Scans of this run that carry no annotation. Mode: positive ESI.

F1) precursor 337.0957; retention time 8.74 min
242.839 100
193.086 90
228.872 80
268.270 73
140.047 32

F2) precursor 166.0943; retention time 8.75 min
124.084 100
107.084 33

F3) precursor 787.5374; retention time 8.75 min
785.602 100
785.565 71
252.870 54
522.307 53
325.805 49
439.189 48
630.385 47
393.293 47
249.153 46
281.242 43
765.531 41
493.383 40
333.173 37
476.181 37

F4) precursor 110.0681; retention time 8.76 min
110.068 100
94.063 44
99.921 11

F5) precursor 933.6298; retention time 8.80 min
823.518 100
228.211 97
931.659 81
930.837 80
931.602 74
447.331 71
603.398 71
864.474 66
929.711 63
286.940 61
193.122 59
931.712 59
648.771 58
227.192 56

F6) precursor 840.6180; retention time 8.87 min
227.200 100
228.208 18
256.256 8
408.082 7
512.452 5
275.215 5
786.544 5
278.108 5
747.013 5
344.810 5
476.385 5
607.392 5
225.181 4
672.187 4

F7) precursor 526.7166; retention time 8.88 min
190.901 100
208.909 38
523.598 34
351.213 29
356.980 29
269.104 23
326.770 23
135.001 22
283.169 22
209.147 21
315.187 20
286.301 19
464.686 10
442.744 8

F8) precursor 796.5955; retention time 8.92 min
227.199 100
255.228 8
416.968 7
228.205 5
626.824 4
692.793 4
225.182 4
759.625 4
480.679 4
335.837 4
229.215 3
87.109 3
560.513 3
787.773 3

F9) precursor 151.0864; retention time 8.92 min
151.096 100
150.100 41
150.131 37
150.146 28
150.061 25
150.052 18
150.190 8

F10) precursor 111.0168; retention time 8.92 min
92.943 100

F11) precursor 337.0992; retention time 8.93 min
184.886 100
211.073 86
86.061 79
296.182 72
206.125 66
139.114 65
187.086 62
125.978 58
193.118 58
335.091 54
321.275 51
280.080 50
203.064 45

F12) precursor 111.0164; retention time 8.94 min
109.012 100

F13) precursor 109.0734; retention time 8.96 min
109.075 100
93.047 21

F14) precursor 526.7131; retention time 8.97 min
190.900 100
208.912 59
524.988 29
192.904 27
191.898 24
187.992 19
308.806 18
524.483 17
256.231 16
356.834 15

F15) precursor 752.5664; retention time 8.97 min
228.199 100
225.939 65
190.901 62
227.222 60
711.956 58
679.472 52
346.784 45
416.778 41
414.265 40
616.878 40
446.281 37
736.854 35
189.112 34
315.250 31

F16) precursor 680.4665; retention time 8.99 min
663.455 100
495.268 56
664.452 34
551.331 26
665.460 25
439.204 25
383.142 21
327.072 19
496.271 18
677.451 14
608.383 13
552.344 12
607.399 10
362.232 9

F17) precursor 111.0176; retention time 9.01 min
88.999 100

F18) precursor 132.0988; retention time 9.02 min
132.102 100
111.021 50
116.972 28
86.097 26
118.978 21
117.960 15

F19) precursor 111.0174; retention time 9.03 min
97.008 100
106.014 79

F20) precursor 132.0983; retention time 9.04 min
132.102 100
111.017 25
115.966 20
100.014 14
113.962 9
86.094 9
109.973 9
120.024 4

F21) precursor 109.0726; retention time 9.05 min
109.076 100
99.511 30

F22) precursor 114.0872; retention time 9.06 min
114.089 100
113.069 17
114.050 16

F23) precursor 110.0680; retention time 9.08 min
99.512 100
110.070 96
108.518 59
98.512 48
106.017 25
90.507 22
99.544 8

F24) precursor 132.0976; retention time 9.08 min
86.097 100
87.101 26
117.959 19
116.972 15
115.104 11

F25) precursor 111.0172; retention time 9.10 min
97.010 100

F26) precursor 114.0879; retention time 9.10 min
114.091 100
111.015 12
93.179 4

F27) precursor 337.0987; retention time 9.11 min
319.298 100
196.071 89
278.161 86
311.193 79
175.806 18

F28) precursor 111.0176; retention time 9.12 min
109.014 100

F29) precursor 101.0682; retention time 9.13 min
101.070 100
101.090 30
100.509 22
100.078 20
101.451 4
101.214 3

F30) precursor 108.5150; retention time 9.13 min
79.053 100

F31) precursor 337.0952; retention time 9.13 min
238.115 100
180.871 81
317.215 66
296.321 43
226.108 38
335.087 25

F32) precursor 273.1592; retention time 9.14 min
137.084 100
244.110 81
169.080 75
237.193 68
255.159 66
271.150 23
204.886 17

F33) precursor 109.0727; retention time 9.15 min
109.075 100
109.018 20

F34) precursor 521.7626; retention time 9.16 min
190.900 100
208.914 38
263.174 25
383.032 24
477.461 20
519.410 19
303.120 19
507.422 18
249.077 15
447.815 15
292.816 15
358.834 15
477.160 13
480.901 12

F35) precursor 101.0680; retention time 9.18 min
101.071 100
100.758 3

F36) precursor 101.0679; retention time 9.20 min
101.070 100
100.110 12

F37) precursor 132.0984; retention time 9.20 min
132.099 100
86.096 46
111.019 26
115.958 25
97.007 25
126.963 15
116.971 13
109.020 4
95.950 2

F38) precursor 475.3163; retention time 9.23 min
302.860 100
98.919 97
224.036 85
171.018 82
80.945 81
305.117 75
370.926 72
309.163 65
435.984 63
306.825 59
292.121 58
223.118 57
473.354 57
138.050 55

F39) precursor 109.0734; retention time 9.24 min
109.075 100
82.609 5

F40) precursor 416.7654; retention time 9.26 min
80.948 100
80.962 70
190.100 61
248.927 59
247.063 56
206.132 48
250.856 39
272.151 34
373.140 33
414.268 20
415.259 19
249.239 17
240.080 7

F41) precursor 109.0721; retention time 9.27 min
109.074 100
97.008 19
100.747 6

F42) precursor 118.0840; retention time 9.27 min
118.086 100

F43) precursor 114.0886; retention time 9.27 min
114.090 100
114.066 25

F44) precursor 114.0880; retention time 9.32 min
114.091 100
114.055 17
113.103 11

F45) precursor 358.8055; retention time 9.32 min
208.913 100
190.897 72
357.224 39
208.891 34
190.993 22
162.908 21
195.052 20
357.198 20
357.297 18
209.244 10

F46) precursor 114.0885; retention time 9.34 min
114.090 100
114.068 28
114.126 13
114.030 12

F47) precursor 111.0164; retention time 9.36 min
96.895 100

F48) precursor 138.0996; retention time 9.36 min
138.101 100
111.057 26
94.065 25
98.074 20
121.038 16
94.048 13

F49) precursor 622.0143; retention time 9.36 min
540.002 100
475.984 56
309.958 51
243.930 49
455.993 46
290.154 46
268.937 45
249.960 44
477.984 38
559.473 38
196.974 37
227.903 37
337.349 36
269.973 36

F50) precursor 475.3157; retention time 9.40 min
189.017 100
148.932 78
458.939 74
457.387 68
337.109 54
226.953 47
140.034 44
80.955 34
80.947 32

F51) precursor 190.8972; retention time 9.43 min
190.901 100
178.920 45
124.070 22
148.051 6

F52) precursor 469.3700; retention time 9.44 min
469.374 100
156.975 15
301.003 11
405.961 10
300.795 10
453.351 8
467.322 8
467.161 8
257.957 7
82.943 6
422.365 4
242.173 3
398.344 3
427.497 2

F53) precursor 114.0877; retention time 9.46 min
114.089 100
114.066 13

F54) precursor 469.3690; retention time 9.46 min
469.372 100
287.179 14
166.089 8
221.115 8
80.944 8
364.840 8
345.220 7
243.942 7
415.302 7
261.058 7
104.972 6
173.150 6
466.878 6
288.182 6

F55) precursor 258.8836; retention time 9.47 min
90.974 100
257.133 32
217.916 28
80.947 23
132.986 19
200.860 19
194.964 17

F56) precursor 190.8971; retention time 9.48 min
175.090 100
189.080 61
136.097 54
176.069 50
174.958 47
178.902 44
133.073 39
133.929 38
172.887 35

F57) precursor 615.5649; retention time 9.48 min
390.266 100
99.080 93
434.793 81
447.908 78
274.112 77
377.167 77
397.066 70
346.983 69
321.244 68
191.902 67
245.037 60
352.799 60
613.486 58
450.218 57

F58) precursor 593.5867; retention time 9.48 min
593.593 100
310.313 63
356.875 24
311.328 17
309.327 16
107.967 15
323.143 14
133.083 14
328.339 13
199.083 12
300.856 12
425.880 12
115.963 12
311.929 12

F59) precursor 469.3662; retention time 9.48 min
287.173 100
104.970 60
165.919 43
213.156 36
312.890 36
284.820 33
420.922 33
190.973 32
453.860 31
400.038 29
351.006 27

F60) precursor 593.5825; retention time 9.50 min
311.316 100
310.315 86
309.330 80
311.341 63
304.962 26
285.012 24
346.144 22
469.392 22
370.198 21
276.869 18
310.217 18
426.651 17
427.073 17
497.388 17

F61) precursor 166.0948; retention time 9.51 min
124.086 100
148.085 12

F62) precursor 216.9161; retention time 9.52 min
175.119 100
181.064 64

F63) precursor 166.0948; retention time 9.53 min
124.088 100
126.085 80
123.054 58
148.085 54

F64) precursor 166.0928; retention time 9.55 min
166.095 100
124.112 45
123.091 34
121.085 31
124.080 17
115.035 6

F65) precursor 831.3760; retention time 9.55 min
663.477 100
664.481 67
554.365 14
665.515 14
578.987 13
359.972 12
505.974 9
575.479 8
829.055 8
664.411 7
583.942 6
394.308 6
246.968 6
497.376 5

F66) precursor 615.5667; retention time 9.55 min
559.515 100
175.127 96
317.118 86
185.889 73
325.140 64
447.234 63
613.574 59
301.101 53
356.064 47
438.161 47
392.121 46
363.803 46
613.343 44
612.343 43

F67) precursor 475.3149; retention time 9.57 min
475.319 100
191.929 14
473.335 12
440.943 11
140.910 10
309.195 9
138.902 9
308.866 9
80.944 9
308.896 9
385.297 9
135.002 7
457.308 7
472.337 7

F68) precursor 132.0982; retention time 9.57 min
132.100 100
86.096 45
115.964 19

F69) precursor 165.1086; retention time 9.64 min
165.111 100
124.080 16
135.968 12
123.096 10
123.055 9
125.077 5

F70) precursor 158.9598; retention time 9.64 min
90.975 100

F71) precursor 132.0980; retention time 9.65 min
99.511 100
109.517 82
108.515 46
100.509 41
86.094 29
92.329 15
91.881 9
101.503 5

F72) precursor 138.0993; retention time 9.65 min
111.086 100
90.095 19

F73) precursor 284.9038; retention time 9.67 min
283.188 100
279.912 96
215.886 92
259.890 79
283.263 68
216.263 57
118.088 54
201.131 48

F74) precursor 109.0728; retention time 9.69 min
109.076 100
108.515 39

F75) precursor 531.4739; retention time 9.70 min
511.284 100
453.783 74
317.092 71
220.858 64
358.076 61
196.861 55
216.924 46
463.186 46
529.409 44
350.832 41
418.975 40
474.783 40
501.863 39
528.975 30

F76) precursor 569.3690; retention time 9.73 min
164.918 100
458.255 60
457.262 58
226.949 41
126.035 41
200.896 37
124.081 36
176.071 36
372.248 35
311.253 32
335.129 32
563.658 30
402.987 28
564.297 27

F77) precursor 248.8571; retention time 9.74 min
191.082 100
80.947 97
82.943 92

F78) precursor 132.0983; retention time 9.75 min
86.093 100
97.007 85
112.016 72
115.963 62

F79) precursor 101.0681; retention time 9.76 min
101.070 100
80.000 15

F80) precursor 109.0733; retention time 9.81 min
109.077 100
109.099 27

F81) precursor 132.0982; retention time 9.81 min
86.093 100
115.965 63

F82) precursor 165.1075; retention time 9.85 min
124.087 100
83.059 29
148.082 19
80.941 3

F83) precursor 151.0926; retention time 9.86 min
93.046 100
136.099 92
134.068 82
114.955 79
110.070 73
149.075 73
117.974 46
82.945 27

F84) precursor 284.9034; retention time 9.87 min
80.945 100
218.906 75
162.006 74
216.928 73
146.070 66
90.979 64
262.921 26
106.130 15

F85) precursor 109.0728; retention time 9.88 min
109.076 100
99.510 16

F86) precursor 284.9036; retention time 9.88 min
80.946 100
203.150 40
231.892 38
227.101 38
216.918 37
148.035 31
265.890 24
216.153 24
224.135 16

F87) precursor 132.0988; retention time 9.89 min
132.103 100
108.516 35
86.099 28
108.725 8
109.574 5

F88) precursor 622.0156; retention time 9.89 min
288.934 100
292.992 89
467.282 85
324.863 81
298.862 78
619.419 73
511.276 68
540.000 67
216.920 61
398.899 58
582.346 58
336.835 58
132.987 57
390.998 55

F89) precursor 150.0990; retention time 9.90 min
150.102 100
82.944 64
110.071 31
132.987 31
124.090 21
134.069 15

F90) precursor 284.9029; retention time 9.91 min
225.977 100
222.900 67
216.921 61
237.894 56
234.929 55
196.132 53
100.111 51
217.923 51
243.135 50
158.965 45
212.123 45
261.889 40
218.919 31

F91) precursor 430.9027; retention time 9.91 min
226.953 100
228.948 34
294.940 33
227.951 26
429.239 24
158.957 18
261.986 17
90.978 15
429.275 15

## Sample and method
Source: Homo sapiens
Acquired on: maXis
Study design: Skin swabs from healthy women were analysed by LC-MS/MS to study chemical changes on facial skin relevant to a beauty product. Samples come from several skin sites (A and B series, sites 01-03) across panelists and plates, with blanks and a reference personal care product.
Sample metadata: clinical group: healthy; method: C18 reverse phase, ESI positive, maXis; extract: ethanol-water 1:1; material: facial skin swab
Title: Shiseido skin samples
